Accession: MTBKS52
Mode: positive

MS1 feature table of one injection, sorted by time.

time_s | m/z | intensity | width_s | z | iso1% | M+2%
285 | 656.195 | 1.8e1 | 5 | - | - | -
286 | 100.510 | 1.3e1 | 11 | - | - | -
286 | 128.952 | 5.5e1 | 33 | - | - | -
286 | 344.258 | 2.9e1 | 3 | - | - | -
287 | 145.932 | 1.7e1 | 6 | - | - | -
287 | 595.164 | 7.0e1 | 9 | - | - | -
288 | 113.967 | 5.9e1 | 12 | - | - | -
289 | 577.154 | 7.3e1 | 6 | - | - | -
289 | 787.228 | 2.2e1 | 4 | - | - | -
290 | 141.959 | 4.4e1 | 14 | - | - | -
291 | 158.003 | 1.7e1 | 18 | - | - | -
291 | 169.977 | 1.2e1 | 6 | - | - | -
291 | 429.070 | 2.9e1 | 2 | - | - | -
291 | 110.020 | 1.2e1 | 5 | - | - | -
292 | 854.130 | 8.0e1 | 4 | - | - | -
292 | 428.071 | 3.1e1 | 4 | - | - | -
292 | 679.102 | 2.1e1 | 5 | 1 | 67 | -
292 | 854.648 | 1.4e1 | 4 | - | - | -
292 | 111.985 | 1.7e1 | 7 | - | - | -
293 | 813.171 | 3.5e1 | 3 | - | - | -
293 | 1625.350 | 3.4e1 | 2 | - | - | -
293 | 798.161 | 3.7e1 | 3 | - | - | -
293 | 186.960 | 3.2e1 | 8 | - | - | -
293 | 649.081 | 3.0e1 | 3 | - | - | -
293 | 413.059 | 2.9e1 | 5 | - | - | -
293 | 414.066 | 2.5e1 | 4 | - | - | -
293 | 798.676 | 2.1e1 | 4 | - | - | -
293 | 178.064 | 1.2e1 | 5 | - | - | -
294 | 787.212 | 2.5e1 | 6 | - | - | -
294 | 596.180 | 1.9e1 | 5 | - | - | -
295 | 385.134 | 4.2e1 | 3 | - | - | -
295 | 347.080 | 5.4e1 | 3 | - | - | -
295 | 509.131 | 3.9e1 | 3 | - | - | -
295 | 624.276 | 3.8e1 | 16 | - | - | -
295 | 112.016 | 2.3e1 | 10 | - | - | -
297 | 100.509 | 1.2e1 | 5 | - | - | -
297 | 433.086 | 2.3e1 | 3 | - | - | -
297 | 110.017 | 1.8e1 | 7 | - | - | -
298 | 515.154 | 2.7e1 | 4 | - | - | -
298 | 877.151 | 1.2e1 | 4 | - | - | -
298 | 389.135 | 1.2e1 | 5 | - | - | -
298 | 355.119 | 2.8e1 | 5 | - | - | -
299 | 182.191 | 5.7e1 | 3 | - | - | -
299 | 158.006 | 1.7e1 | 5 | - | - | -
299 | 130.968 | 5.5e1 | 41 | - | - | -
300 | 495.136 | 1.7e1 | 3 | - | - | -
300 | 700.188 | 6.0e1 | 3 | - | - | -
300 | 672.197 | 1.6e1 | 4 | - | - | -
301 | 159.966 | 1.3e1 | 4 | - | - | -
301 | 594.267 | 4.2e1 | 9 | - | - | -
301 | 112.956 | 1.3e1 | 4 | - | - | -
302 | 111.983 | 2.1e1 | 5 | - | - | -
302 | 595.166 | 5.5e1 | 4 | - | - | -
302 | 141.964 | 3.8e1 | 4 | - | - | -
302 | 186.956 | 3.4e1 | 4 | - | - | -
303 | 565.156 | 3.9e1 | 4 | - | - | -
305 | 145.928 | 1.8e1 | 5 | - | - | -
305 | 347.078 | 2.1e1 | 4 | - | - | -
305 | 115.967 | 1.4e1 | 11 | - | - | -
306 | 111.985 | 2.1e1 | 4 | - | - | -
306 | 169.981 | 1.8e1 | 14 | - | - | -
306 | 139.986 | 1.1e1 | 5 | - | - | -
307 | 158.004 | 1.3e1 | 3 | - | - | -
307 | 447.189 | 7.4e1 | 4 | - | - | -
308 | 358.265 | 2.1e1 | 4 | - | - | -
308 | 569.184 | 7.8e1 | 3 | - | - | -
308 | 552.255 | 5.3e1 | 5 | - | - | -
308 | 351.066 | 1.8e1 | 5 | - | - | -
308 | 177.055 | 1.3e1 | 6 | - | - | -
309 | 787.210 | 7.3e1 | 4 | 1 | 38 | -
309 | 317.030 | 5.7e1 | 5 | - | - | -
309 | 393.199 | 3.7e1 | 5 | - | - | -
309 | 133.100 | 2.2e1 | 2 | - | - | -
309 | 186.957 | 3.9e1 | 4 | - | - | -
309 | 191.146 | 3.5e1 | 4 | - | - | -
311 | 799.175 | 3.2e1 | 5 | - | - | -
311 | 639.192 | 5.8e1 | 3 | - | - | -
311 | 793.196 | 1.4e1 | 5 | - | - | -
312 | 601.184 | 1.5e1 | 5 | - | - | -
313 | 315.228 | 1.2e1 | 3 | - | - | -
313 | 141.960 | 4.1e1 | 16 | - | - | -
314 | 111.987 | 2.1e1 | 6 | - | - | -
314 | 550.241 | 3.6e1 | 8 | - | - | -
314 | 158.000 | 1.5e1 | 7 | - | - | -
315 | 105.035 | 2.9e1 | 3 | - | - | -
315 | 115.963 | 2.1e1 | 6 | - | - | -
315 | 123.044 | 2.2e1 | 3 | - | - | -
315 | 100.507 | 1.2e1 | 5 | - | - | -
316 | 891.190 | 4.8e1 | 2 | - | - | -
316 | 163.040 | 1.4e1 | 3 | - | - | -
317 | 111.983 | 1.5e1 | 3 | - | - | -
318 | 633.085 | 3.5e1 | 3 | - | - | -
318 | 1531.319 | 4.6e1 | 3 | - | - | -
318 | 1530.298 | 4.4e1 | 2 | - | - | -
318 | 593.074 | 1.9e1 | 3 | - | - | -
318 | 1038.658 | 1.5e1 | 2 | - | - | -
319 | 757.190 | 5.1e1 | 5 | - | - | -
319 | 829.177 | 5.0e1 | 5 | - | - | -
319 | 590.087 | 3.5e1 | 5 | - | - | -
319 | 631.088 | 1.8e1 | 5 | - | - | -
